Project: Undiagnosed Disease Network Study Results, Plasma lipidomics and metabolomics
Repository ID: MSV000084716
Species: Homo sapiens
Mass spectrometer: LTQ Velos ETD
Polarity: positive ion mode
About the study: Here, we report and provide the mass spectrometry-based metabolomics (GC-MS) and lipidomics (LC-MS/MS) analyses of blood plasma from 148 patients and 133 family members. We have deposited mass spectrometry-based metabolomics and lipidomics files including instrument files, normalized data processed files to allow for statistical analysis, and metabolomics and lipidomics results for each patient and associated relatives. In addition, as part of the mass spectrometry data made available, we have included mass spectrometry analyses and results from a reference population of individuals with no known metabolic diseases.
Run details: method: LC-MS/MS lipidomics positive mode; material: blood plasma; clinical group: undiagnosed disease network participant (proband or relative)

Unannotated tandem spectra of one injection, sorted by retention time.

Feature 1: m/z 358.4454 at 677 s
High, above 40% of base peak: 341.1339, 340.2266. Mid, 10-40%: 313.1853, 297.3159, 255.1206, 138.0592, 228.0470, 285.6933, 322.2276, 227.0508, 232.1368, 312.2485, 310.2928, 220.2525.

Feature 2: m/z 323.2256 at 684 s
High, above 40% of base peak: 305.1770. Mid, 10-40%: 306.1804, 168.0729, 265.1675. Low, below 10%: 235.1584, 287.2246, 237.2526, 179.2224, 209.1779, 208.1086, 281.0358, 207.1342, 223.1708, 193.0435.

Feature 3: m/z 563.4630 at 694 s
High, above 40% of base peak: 481.2149. Mid, 10-40%: 405.2274, 255.1206, 180.9787. Low, below 10%: 197.0800, 211.0945, 301.1661, 256.9679, 409.3237, 242.7403, 462.2273, 440.8592, 145.9399, 462.0802.

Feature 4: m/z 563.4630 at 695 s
High, above 40% of base peak: 545.4190, 503.2006, 505.3419. Mid, 10-40%: 479.2755, 546.3102, 544.4971, 554.2927, 481.1487, 271.0233, 506.4980, 197.1252, 341.2010, 453.3469, 521.8752.

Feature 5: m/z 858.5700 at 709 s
High, above 40% of base peak: 802.4504, 840.2812, 773.2451. Mid, 10-40%: 800.7067, 728.5107, 841.6691, 798.7858, 704.2299, 828.1096, 801.4995, 815.3039, 746.4141, 559.5050, 796.0737.

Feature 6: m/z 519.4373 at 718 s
High, above 40% of base peak: 501.3331. Mid, 10-40%: 459.1217, 502.2236, 461.2430, 475.3846, 359.1606, 358.2048, 393.2392. Low, below 10%: 463.2077, 460.4248, 429.1968, 483.3559, 431.1595, 465.2777.

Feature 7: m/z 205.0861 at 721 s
High, above 40% of base peak: 205.0876. Mid, 10-40%: 178.9619, 163.1119, 159.1163, 131.0883.

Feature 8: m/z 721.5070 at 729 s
High, above 40% of base peak: 703.0828, 703.8127, 663.5056, 636.2485, 661.4179, 685.3225, 283.2657, 662.4612, 660.7654, 637.0085, 531.3394. Mid, 10-40%: 477.5367, 591.3248, 511.3214.

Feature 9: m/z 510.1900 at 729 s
High, above 40% of base peak: 237.0796, 239.0762. Mid, 10-40%: 238.0802. Low, below 10%: 313.0999, 311.0976, 223.9714, 478.8693.

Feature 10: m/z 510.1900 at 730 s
High, above 40% of base peak: 461.0920. Mid, 10-40%: 492.4470, 493.3394, 237.0392, 239.1200, 450.1563. Low, below 10%: 491.5630, 238.1194, 422.3104, 451.2779, 460.1466, 452.2224, 449.2914, 474.4830.

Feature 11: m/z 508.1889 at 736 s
High, above 40% of base peak: 237.0795. Low, below 10%: 371.1619, 490.9519, 133.0849, 306.0981, 369.1482, 92.1139, 396.8311.

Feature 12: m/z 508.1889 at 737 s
High, above 40% of base peak: 459.0219, 490.3839. Mid, 10-40%: 489.3911, 491.3245, 450.0817, 499.2966, 237.0321, 448.3982. Low, below 10%: 315.1972, 421.4023, 472.2751, 487.9902, 323.1113, 311.0336.
